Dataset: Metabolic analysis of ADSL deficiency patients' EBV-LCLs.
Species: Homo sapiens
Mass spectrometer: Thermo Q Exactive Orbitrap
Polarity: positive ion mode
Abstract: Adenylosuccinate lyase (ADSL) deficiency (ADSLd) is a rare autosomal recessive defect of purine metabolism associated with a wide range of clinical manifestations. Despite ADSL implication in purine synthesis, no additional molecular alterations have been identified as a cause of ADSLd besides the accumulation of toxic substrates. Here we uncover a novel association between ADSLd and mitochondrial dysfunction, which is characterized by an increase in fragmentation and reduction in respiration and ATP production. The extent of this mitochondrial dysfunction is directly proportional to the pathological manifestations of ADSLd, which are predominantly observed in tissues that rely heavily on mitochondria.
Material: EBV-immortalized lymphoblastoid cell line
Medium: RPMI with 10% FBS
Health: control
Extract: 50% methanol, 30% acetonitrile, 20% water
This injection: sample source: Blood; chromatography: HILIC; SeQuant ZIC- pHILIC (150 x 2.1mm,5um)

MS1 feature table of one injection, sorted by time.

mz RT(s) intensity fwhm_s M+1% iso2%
705.796 757 3.0e5 15 - -
391.284 757 1.9e5 404 - -
708.367 757 1.3e5 13 - -
619.823 757 1.2e5 8 - -
183.102 757 1.2e5 373 - -
182.081 757 9.6e4 86 - -
275.258 757 9.2e4 55 - -
268.154 757 8.3e4 21 - -
823.762 759 2.4e5 21 - -
823.595 759 2.3e5 18 - -
618.574 759 2.0e5 15 - -
386.047 759 9.8e4 8 - -
288.253 759 8.7e4 77 - -
364.065 760 6.6e5 11 12 -
152.057 760 1.7e5 11 - -
151.033 760 1.2e5 102 - -
88.076 762 9.4e5 196 - -
338.902 762 1.7e5 54 - -
427.095 763 4.0e5 10 - -
260.197 763 1.9e5 13 - -
458.861 763 1.8e5 33 - -
620.073 763 1.4e5 26 - -
619.948 764 2.1e5 6 - -
380.858 764 1.7e5 34 - -
478.835 764 1.1e5 34 - -
112.039 764 9.0e4 78 - -
225.149 764 8.6e4 57 - -
617.698 766 3.5e5 29 - -
251.164 766 9.0e4 81 - -
708.225 767 1.2e5 10 - -
283.019 767 1.1e5 10 - -
280.164 767 9.9e4 202 - -
155.118 767 8.5e4 31 - -
258.663 768 1.5e5 15 - -
278.064 768 1.3e5 8 - -
261.037 768 1.3e5 9 - -
620.198 769 1.1e5 15 - -
265.112 771 9.5e5 23 13 -
277.103 771 8.5e5 9 10 -
122.071 771 1.5e5 23 - -
708.510 771 1.2e5 19 - -
144.048 771 8.6e4 20 - -
118.089 772 1.6e5 11 - -
239.089 772 8.4e4 16 - -
422.036 773 1.0e6 15 11 -
405.010 773 3.8e5 16 - -
426.991 773 2.7e5 14 - -
744.083 773 2.4e5 10 - -
681.355 773 1.6e5 26 - -
500.817 773 1.2e5 28 - -
680.782 773 9.0e4 10 - -
360.884 774 2.2e5 39 - -
596.187 774 1.2e5 16 - -
263.087 774 1.0e5 6 - -
252.160 774 8.1e4 64 - -
98.984 776 3.6e5 13 - -
205.155 776 2.5e5 19 - -
794.579 776 1.2e5 10 - -
372.545 776 1.0e5 10 - -
262.907 777 6.4e5 118 - -
173.092 777 2.0e5 366 - -
480.843 777 1.2e5 28 - -
382.866 778 2.3e5 33 - -
724.503 778 1.1e5 15 - -
153.066 778 8.6e4 42 - -
212.087 779 4.6e5 44 - -
832.087 779 1.9e5 33 - -
681.069 779 1.7e5 35 - -
794.410 779 1.3e5 31 - -
161.092 779 1.1e5 321 - -
703.644 779 1.1e5 13 - -
595.936 779 1.0e5 20 - -
680.926 781 1.4e5 33 - -
526.431 781 1.1e5 34 - -
703.361 781 9.4e4 11 - -
610.185 781 8.6e4 18 - -
724.075 782 3.3e5 21 - -
212.063 782 2.0e5 19 - -
831.921 782 1.7e5 21 - -
681.212 782 1.6e5 38 - -
78.881 782 1.2e5 25 - -
304.162 782 9.0e4 8 - -
258.110 782 8.5e4 43 - -
212.113 782 8.1e4 11 - -
212.069 782 8.1e4 9 - -
827.755 783 9.9e5 32 81 -
724.360 783 1.8e5 27 - -
229.118 783 1.3e5 353 - -
291.082 783 1.1e5 8 - -
699.640 783 1.0e5 8 - -
212.085 784 5.0e5 41 - -
712.506 784 3.8e5 32 - -
529.988 784 3.7e5 24 - -
828.924 784 3.3e5 32 - -
844.752 784 1.7e5 35 - -
134.118 784 1.2e5 19 - -
621.945 786 4.1e5 19 - -
570.999 786 3.6e5 19 24 -
212.078 786 1.7e5 35 - -
701.642 786 1.3e5 21 - -
215.103 786 1.2e5 113 - -
212.011 786 1.1e5 46 - -
78.880 786 9.2e4 33 - -
78.865 786 8.9e4 19 - -
78.896 786 8.2e4 33 - -
215.095 787 2.0e5 32 - -
174.076 787 1.2e5 365 - -
212.178 787 1.1e5 37 - -
529.970 787 1.0e5 11 - -
621.068 788 7.0e5 37 - -
98.984 788 3.5e5 6 - -
525.030 788 2.5e5 23 - -
746.098 788 2.1e5 11 - -
829.091 788 2.0e5 30 - -
212.082 788 1.7e5 51 - -
118.090 788 1.4e5 27 - -
559.158 788 1.1e5 33 - -
191.128 788 9.9e4 188 - -
214.099 790 4.3e5 52 - -
830.588 790 2.7e5 39 67 -
831.421 790 1.8e5 15 122 -
262.051 790 1.5e5 29 - -
724.217 790 1.5e5 43 - -
444.032 790 1.4e5 10 - -
707.788 790 1.1e5 35 - -
78.897 790 9.7e4 38 - -
701.499 790 9.5e4 25 - -
168.069 790 9.4e4 35 - -
701.782 791 1.1e5 16 - -
307.083 792 7.2e5 10 26 -
710.651 792 7.1e5 32 - -
404.026 792 5.1e5 15 - -
342.202 792 1.5e5 33 - -
705.790 792 1.1e5 9 - -
635.142 792 1.1e5 5 - -
699.786 792 9.0e4 24 - -
621.820 793 6.0e5 29 - -
723.931 793 2.8e5 8 - -
711.933 793 2.4e5 17 - -
707.645 793 1.5e5 34 - -
830.755 795 2.9e5 28 80 -
844.252 795 1.9e5 21 142 -
117.066 795 1.3e5 288 - -
699.499 795 1.2e5 10 - -
86.096 795 1.0e5 25 - -
712.076 796 5.0e5 30 - -
98.984 796 3.5e5 8 - -
175.144 796 2.7e5 14 - -
723.787 796 2.1e5 14 - -
844.418 796 2.0e5 27 81 -
262.898 796 1.6e5 13 - -
206.102 796 1.4e5 57 - -
618.324 796 1.2e5 19 - -
703.788 796 1.1e5 25 - -
164.921 796 1.1e5 11 - -
183.965 796 1.0e5 5 - -
177.087 796 8.5e4 14 - -
112.051 797 3.5e5 29 - -
315.158 797 3.0e5 59 - -
212.127 797 2.2e5 15 - -
142.939 797 1.8e5 8 - -
263.087 797 1.5e5 8 - -
146.081 798 2.3e5 398 - -
249.072 798 1.4e5 8 - -
520.333 798 8.9e4 48 - -
831.090 800 2.5e5 24 - -
623.318 800 2.4e5 16 - -
712.792 800 2.2e5 20 - -
623.694 800 1.3e5 24 - -
184.133 800 8.9e4 18 - -
712.219 801 5.7e5 43 - -
712.363 801 5.0e5 27 - -
623.443 801 2.3e5 19 - -
188.116 801 9.4e4 8 - -
623.568 802 2.1e5 16 - -
246.110 802 1.1e5 43 - -
300.892 802 8.7e4 40 - -
112.039 802 8.3e4 19 - -
297.917 803 9.0e4 90 - -
98.984 805 3.4e5 15 - -
712.649 805 2.5e5 21 - -
190.050 805 1.3e5 71 - -
372.187 805 8.2e4 284 - -
830.922 806 3.0e5 21 - -
622.070 806 2.2e5 8 54 -
240.171 806 8.5e4 46 - -
271.166 806 8.4e4 26 - -
526.432 806 8.2e4 28 - -
623.193 807 2.1e5 15 - -
212.112 807 8.8e4 31 - -
270.181 808 1.3e5 201 - -
714.644 810 2.6e5 9 - -
162.113 810 1.3e5 38 - -
194.118 811 3.0e5 219 - -
270.148 811 1.8e5 79 - -
101.107 811 9.7e4 264 - -
286.201 811 8.3e4 13 - -
707.931 814 1.1e5 14 - -
74.060 814 9.5e4 286 - -
103.087 815 1.8e5 18 - -
156.077 816 1.6e5 54 - -
399.145 816 1.3e5 49 - -
225.123 816 9.9e4 260 - -
217.950 817 1.8e5 177 - -
714.894 817 1.4e5 12 - -
606.085 817 8.9e4 6 - -
182.081 817 8.6e4 282 - -
177.087 819 8.7e4 40 - -
164.128 821 7.4e5 18 8 -
261.121 821 5.2e5 154 - -
714.559 821 3.3e5 8 - -
142.948 823 9.6e5 196 - -
235.080 823 3.6e5 159 - -
444.032 823 2.9e5 18 - -
268.104 823 1.7e5 134 - -
205.155 823 1.0e5 13 - -
779.518 824 1.4e5 14 - -
829.091 824 9.4e4 14 - -
110.060 826 1.3e5 101 - -
830.421 826 1.2e5 46 - -
388.190 826 9.7e4 26 - -
237.170 826 8.6e4 265 - -
154.044 826 8.5e4 123 - -
318.264 826 8.3e4 36 - -
184.133 826 8.1e4 90 - -
212.105 828 2.0e5 41 - -
139.050 828 1.3e5 10 - -
236.149 828 1.2e5 351 - -
112.076 828 8.5e4 279 - -
98.984 829 3.6e5 14 - -
484.976 829 2.7e5 21 - -
714.475 829 2.3e5 9 - -
623.319 829 1.6e5 15 - -
506.959 829 1.2e5 23 - -
502.003 830 5.8e5 22 - -
779.609 830 1.7e5 27 - -
177.102 832 7.9e5 28 - -
244.079 833 8.5e4 59 - -
714.810 834 3.0e5 6 - -
714.726 834 2.7e5 23 - -
193.095 834 1.9e5 121 - -
284.889 834 1.8e5 107 - -
161.129 834 1.7e5 17 - -
445.165 834 9.3e4 59 - -
212.109 834 8.5e4 108 - -
236.073 835 2.7e5 78 - -
779.427 835 1.3e5 27 - -
711.933 835 8.6e4 8 - -
214.647 839 9.6e4 14 - -
404.848 839 8.6e4 33 - -
211.108 843 8.6e4 99 - -
275.104 844 1.8e5 85 - -
714.977 844 1.7e5 10 - -
185.129 846 8.4e5 10 18 -
179.128 846 3.3e5 14 - -
298.187 846 2.5e5 15 - -
212.086 846 2.3e5 95 - -
111.067 846 1.7e5 308 - -
598.068 847 9.3e4 8 - -
405.200 849 2.5e5 135 - -
98.984 851 3.8e5 19 - -
357.250 851 3.0e5 17 22 -
216.067 853 3.7e5 278 15 -
220.925 853 9.3e4 123 - -
126.074 853 9.2e4 178 - -
139.050 855 1.4e5 33 - -
350.987 855 8.8e4 67 - -
260.197 855 8.5e4 10 - -
155.118 855 8.3e4 78 - -
164.930 857 7.2e5 217 - -
98.984 858 3.9e5 12 - -
712.363 860 2.9e5 5 - -
186.912 860 2.4e5 234 - -
243.158 860 1.9e5 17 - -
198.124 860 1.3e5 240 - -
483.992 860 1.2e5 42 - -
348.990 861 9.3e4 139 - -
714.810 861 8.8e4 9 - -
109.076 861 8.5e4 157 - -
115.087 866 3.5e5 15 - -
98.984 870 3.9e5 10 - -
199.132 870 1.4e5 12 - -
306.871 870 1.2e5 115 - -
117.091 870 8.6e4 275 - -
206.140 870 8.6e4 74 - -
188.128 872 1.0e5 286 - -
212.064 872 1.0e5 85 - -
142.086 874 1.7e5 396 - -
139.050 874 1.3e5 14 - -
189.179 875 1.8e5 69 - -
256.175 875 1.3e5 292 - -
189.135 878 1.8e5 17 - -
222.921 878 8.1e4 96 - -
87.092 879 3.6e5 95 - -
183.110 879 1.9e5 11 - -
72.081 879 1.2e5 24 - -
98.984 880 3.7e5 8 - -
186.124 883 1.2e5 36 - -
175.144 884 4.6e5 14 - -
158.097 884 1.2e5 172 - -
158.118 884 9.8e4 41 - -
98.984 885 3.5e5 8 - -
255.098 885 2.3e5 19 - -
167.107 885 1.3e5 286 - -
828.923 885 9.1e4 19 - -
610.184 885 9.1e4 38 - -
237.196 889 8.9e4 113 - -
322.077 892 3.1e5 10 - -
216.632 893 1.3e5 12 - -
239.932 898 1.6e5 134 - -
98.984 899 4.1e5 10 - -
621.067 899 9.9e4 18 - -
252.159 899 8.2e4 69 - -
139.050 901 1.5e5 23 - -
158.173 901 1.4e5 113 - -
228.084 904 1.2e5 134 - -
335.158 906 9.1e4 110 - -
204.923 908 1.6e5 134 - -
226.107 911 8.4e4 29 - -
360.047 912 1.4e5 263 - -
98.984 916 3.6e5 13 - -
139.050 916 1.4e5 42 - -
139.075 920 9.1e4 28 - -
250.051 921 7.1e5 117 11 -
153.091 921 1.0e5 162 - -
130.086 922 7.9e5 17 - -
115.075 922 8.7e4 144 - -
358.200 923 1.3e5 10 - -
710.651 923 9.3e4 19 - -
212.128 927 1.4e5 33 - -
244.903 929 9.5e4 46 - -
98.984 930 3.9e5 14 - -
173.081 930 1.4e5 279 - -
238.898 931 1.7e5 117 - -
98.984 935 3.9e5 5 - -
827.754 935 1.1e5 19 - -
162.113 937 9.5e4 52 - -
185.117 941 8.2e4 101 - -
196.097 943 9.3e4 273 - -
98.984 944 4.3e5 10 - -
252.163 944 1.2e5 11 - -
315.158 944 8.9e4 31 - -
827.757 946 1.2e5 6 - -
212.087 948 1.9e5 149 - -
158.093 949 4.5e5 18 - -
368.196 949 2.4e5 11 - -
349.231 949 1.8e5 10 - -
219.083 949 1.4e5 11 - -
70.064 949 1.1e5 18 - -
267.159 949 9.3e4 249 - -
197.101 950 3.9e5 15 - -
149.023 950 3.8e5 401 - -
276.196 950 2.8e5 372 - -
127.098 950 2.0e5 20 - -
115.087 950 1.0e5 50 - -
98.060 950 8.6e4 173 - -
175.127 951 5.9e5 19 - -
130.098 951 5.8e5 18 - -
175.183 951 1.9e5 10 - -
145.108 951 1.7e5 19 - -
200.128 951 1.4e5 59 - -
175.125 953 4.2e5 15 - -
98.984 953 3.9e5 5 - -
212.106 953 2.1e5 222 - -
175.057 953 1.4e5 13 - -
257.933 953 8.6e4 10 - -
114.055 954 1.5e5 389 - -
175.099 954 1.2e5 14 - -
712.077 954 1.0e5 14 - -
202.180 955 2.1e5 405 - -
828.590 955 1.6e5 22 - -
260.880 955 1.4e5 188 - -
216.123 955 1.3e5 372 - -
155.107 955 8.7e4 126 - -
98.984 957 3.7e5 8 - -
157.109 957 9.5e4 31 - -
118.091 957 8.6e4 14 - -
164.067 958 7.0e5 276 - -
156.138 958 1.5e5 346 - -
141.066 958 1.4e5 392 - -
181.122 958 1.0e5 127 - -
128.082 958 9.3e4 248 - -
112.087 959 2.7e5 262 - -
85.051 959 1.2e5 111 - -
100.039 959 1.0e5 369 - -
139.075 959 8.1e4 57 - -
212.128 960 1.4e5 129 - -
178.107 962 8.3e4 121 - -
124.041 963 9.4e4 119 - -
189.135 964 5.5e5 13 - -
212.064 967 1.0e5 128 - -
98.984 969 3.9e5 11 - -
176.092 969 1.7e5 383 - -
165.068 969 9.3e4 70 - -
168.123 974 1.1e5 393 - -
140.071 976 9.8e4 18 - -
337.899 977 1.5e5 15 - -
256.166 979 2.4e5 344 - -
152.047 979 2.2e5 403 - -
520.333 979 9.1e4 135 - -
